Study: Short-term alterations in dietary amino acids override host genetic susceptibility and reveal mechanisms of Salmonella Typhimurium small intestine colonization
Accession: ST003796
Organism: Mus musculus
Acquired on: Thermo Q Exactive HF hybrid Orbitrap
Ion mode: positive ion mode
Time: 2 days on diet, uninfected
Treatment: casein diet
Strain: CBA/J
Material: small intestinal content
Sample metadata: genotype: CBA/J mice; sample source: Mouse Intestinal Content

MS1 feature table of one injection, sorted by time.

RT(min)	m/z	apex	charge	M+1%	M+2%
9.37	712.2943	3.7e5	2	64	-
9.37	118.0861	9.3e5	-	-	-
9.37	464.2460	5.6e5	1	20	-
9.37	318.1405	4.4e5	1	14	-
9.37	340.1224	4.3e5	1	11	-
9.38	246.1811	4.6e5	-	-	-
9.39	191.0766	3.3e5	-	-	-
9.40	129.1021	2.6e6	-	-	-
9.40	293.2180	1.4e6	-	-	-
9.40	169.0947	1.2e6	1	6	-
9.40	118.0861	1.0e6	-	-	-
9.41	148.1098	9.1e5	-	-	-
9.41	102.0914	3.2e5	-	-	-
9.41	608.2770	5.3e5	1	25	-
9.42	244.1655	2.3e6	-	-	-
9.42	398.1780	6.4e5	1	19	-
9.43	131.0896	3.3e6	-	-	-
9.43	328.1864	3.9e5	-	-	-
9.44	116.0705	1.0e6	-	-	-
9.44	552.2621	3.1e5	1	20	-
9.45	406.1566	4.6e5	1	23	-
9.45	133.0971	1.8e6	-	-	-
9.45	375.2236	4.1e5	1	18	-
9.46	118.0861	9.6e5	-	-	-
9.46	301.1869	1.6e6	1	15	-
9.46	345.2130	6.1e5	-	-	-
9.47	148.1161	3.1e6	-	-	-
9.47	133.0971	2.6e6	1	6	-
9.47	116.0705	2.2e6	1	6	-
9.47	374.2145	5.3e5	-	-	-
9.48	614.3041	6.3e5	2	72	-
9.48	115.0865	5.1e5	-	-	-
9.48	461.2715	3.6e5	-	-	-
9.49	521.2387	1.1e6	1	22	-
9.49	110.0712	1.0e6	-	-	-
9.49	451.1667	4.2e5	1	22	-
9.50	285.1192	1.9e6	1	13	-
9.50	118.0861	9.5e5	-	-	-
9.51	299.1348	6.6e5	1	14	-
9.51	391.1456	3.5e5	-	-	-
9.52	227.1138	3.1e6	1	9	-
9.52	221.0768	1.0e6	1	8	-
9.52	781.7847	8.6e5	2	86	-
9.52	262.1033	9.9e5	1	9	-
9.52	84.0812	6.7e5	-	-	-
9.52	317.1930	4.9e5	1	15	-
9.54	868.9229	3.8e5	-	-	-
9.55	218.1499	3.1e6	1	10	-
9.55	376.1461	4.8e5	1	15	-
9.56	274.1396	1.2e6	-	-	-
9.56	118.0862	8.6e5	-	-	-
9.56	406.1454	6.3e5	1	15	-
9.56	523.2062	4.4e5	-	-	-
9.56	868.4214	4.1e5	-	-	-
9.57	248.0876	3.6e5	1	11	-
9.58	522.2028	2.2e6	-	-	-
9.58	527.1581	1.0e6	1	22	5
9.58	260.0529	1.0e6	1	7	2
9.58	367.1723	4.3e5	-	-	-
9.59	118.0861	8.6e5	-	-	-
9.59	147.1128	1.5e6	-	-	-
9.60	341.1566	7.9e5	1	16	-
9.60	162.0761	5.4e5	-	-	-
9.61	401.2141	6.1e5	1	18	-
9.63	156.0768	2.8e6	-	-	-
9.63	456.2062	4.4e5	-	-	-
9.64	381.1878	4.1e5	1	18	-
9.65	462.2555	9.1e5	1	23	-
9.65	333.2130	8.6e5	1	16	-
9.66	162.0761	5.0e5	-	-	-
9.67	118.0861	9.0e5	-	-	-
9.68	257.1243	8.5e5	1	13	-
9.69	218.1499	2.6e6	1	10	-
9.69	562.2829	5.2e5	1	30	-
9.69	156.0768	2.0e6	-	-	-
9.69	342.1393	8.1e5	-	-	-
9.70	162.0760	5.2e5	-	-	-
9.70	219.1339	3.4e5	-	-	-
9.72	162.0761	5.9e5	-	-	-
9.72	275.1712	3.8e5	1	10	-
9.74	305.1587	7.1e5	1	7	9
9.74	243.1087	2.0e6	-	-	-
9.75	326.1433	4.5e5	1	15	-
9.75	533.2929	3.4e5	-	-	-
9.76	314.1708	5.2e5	1	17	-
9.76	102.1278	3.6e5	-	-	-
9.76	118.0861	9.4e5	-	-	-
9.77	243.1088	2.4e6	1	11	-
9.77	429.2092	6.2e5	-	-	-
9.78	797.3845	8.2e5	2	80	-
9.79	147.1128	3.8e5	-	-	-
9.80	156.0768	1.4e6	-	-	-
9.80	358.2082	1.0e6	1	17	-
9.80	213.0982	3.3e6	1	9	-
9.80	162.0761	5.1e5	-	-	-
9.80	416.2249	3.2e5	1	22	-
9.80	271.1035	4.7e5	1	12	-
9.81	684.2553	2.7e6	1	28	8
9.81	399.1444	1.4e6	1	17	5
9.81	118.0861	9.2e5	-	-	-
9.81	147.1128	3.7e5	-	-	-
9.81	689.2107	2.3e6	1	26	8
9.83	386.2144	4.1e5	-	-	-
9.83	285.1193	1.5e6	1	12	-
9.85	755.3099	2.2e6	2	68	-
9.85	347.1923	3.9e5	-	-	-
9.86	118.0861	8.7e5	-	-	-
9.86	574.3194	3.0e5	1	26	-
9.87	249.1638	6.2e5	1	9	-
9.87	818.8320	3.8e5	1	37	-
9.88	775.3940	9.7e5	1	38	10
9.88	388.2006	5.7e5	2	36	-
9.89	175.1190	7.6e5	-	-	-
9.89	162.0761	5.6e5	-	-	-
9.90	337.2029	3.8e5	2	26	-
9.90	303.1774	3.4e5	1	15	7
9.90	314.1456	9.6e5	-	-	-
9.90	386.1668	4.1e5	1	17	-
9.91	118.0862	8.9e5	-	-	-
9.92	276.1553	2.9e6	-	-	-
9.93	319.1611	1.4e6	1	14	-
9.93	332.1926	5.7e5	1	14	-
9.94	205.1377	1.2e6	1	4	-
9.94	162.0761	5.3e5	-	-	-
9.94	226.1161	3.6e5	-	-	-
9.95	535.2929	3.3e5	2	62	-
9.95	524.2562	1.4e6	-	-	-
9.95	265.1757	1.1e6	1	14	-
9.96	156.0768	1.3e6	-	-	-
9.96	460.2398	6.0e5	1	20	-
9.97	436.2300	1.1e6	-	-	-
9.97	732.8689	5.1e5	-	-	-
9.97	337.1715	5.9e5	1	15	-
9.97	340.1971	3.9e5	2	38	-
9.98	488.5810	4.9e5	3	82	-
9.98	243.1088	1.4e6	1	12	-
9.98	285.1192	1.2e6	-	-	-
9.98	423.2084	1.0e6	1	21	4
9.98	333.1766	5.4e5	-	-	-
9.98	762.3084	5.4e5	2	64	-
9.99	108.5541	3.1e5	-	-	-
9.99	453.2076	3.0e5	-	-	-
9.99	732.3676	6.8e5	1	35	-
10.00	156.0768	1.3e6	-	-	-
10.01	539.2194	3.7e5	-	-	-
10.01	205.1183	9.9e5	1	11	-
10.03	74.0964	3.2e6	-	-	-
10.03	769.2978	6.4e5	2	69	-
10.03	162.0761	5.8e5	-	-	-
10.03	277.1586	3.8e5	-	-	-
10.03	271.1035	4.5e5	1	13	-
10.03	185.9834	3.2e5	-	-	-
10.04	305.1817	7.6e5	-	-	-
10.04	289.1617	1.4e6	1	10	-
10.04	275.1712	2.4e6	1	12	-
10.04	303.1773	6.0e5	1	14	-
10.05	377.2028	4.6e5	-	-	-
10.06	118.0861	9.1e5	-	-	-
10.06	390.1980	3.5e5	1	21	-
10.08	290.1457	1.5e6	1	12	-
10.08	162.0760	5.2e5	-	-	-
10.10	162.0761	5.9e5	-	-	-
10.11	341.1566	3.2e5	-	-	-
10.12	676.3256	5.5e5	1	31	7
10.12	704.3029	3.4e5	2	69	-
10.12	423.0425	3.0e5	1	15	-
10.12	335.6793	8.8e5	2	32	-
10.12	347.1672	3.3e5	1	14	-
10.13	401.0607	2.4e6	1	10	-
10.15	262.1397	1.7e6	1	11	-
10.15	797.8269	7.9e5	2	84	-
10.15	156.0768	7.7e5	-	-	-
10.17	404.2138	4.7e5	1	17	-
10.18	118.0861	9.0e5	-	-	-
10.18	712.7742	5.0e5	2	69	-
10.19	320.1815	4.1e5	-	-	-
10.21	74.0964	3.4e6	-	-	-
10.22	289.1618	1.1e6	1	11	-
10.22	332.1927	3.6e5	1	15	-
10.23	363.1872	4.7e5	1	17	-
10.24	74.0964	3.2e6	-	-	-
10.25	102.1278	3.4e5	-	-	-
10.26	403.2047	6.8e5	1	19	-
10.26	125.9862	3.0e5	-	-	-
10.26	175.1190	6.3e5	-	-	-
10.27	279.6771	4.8e5	1	6	-
10.27	241.0311	2.2e6	1	7	10
10.28	447.2196	7.5e5	1	17	4
10.29	572.2421	1.5e6	1	23	5
10.29	406.2182	1.2e6	-	-	-
10.29	319.1611	6.7e5	-	-	-
10.29	418.2042	4.8e5	1	16	21
10.29	308.1815	1.3e6	-	-	-
10.30	291.1661	7.8e5	1	12	-
10.31	118.0861	9.8e5	-	-	-
10.31	309.1543	5.1e5	-	-	-
10.31	116.0705	3.4e5	-	-	-
10.32	748.2926	1.3e6	1	31	3
10.33	331.1474	1.5e6	1	15	-
10.33	291.1550	1.2e6	1	16	-
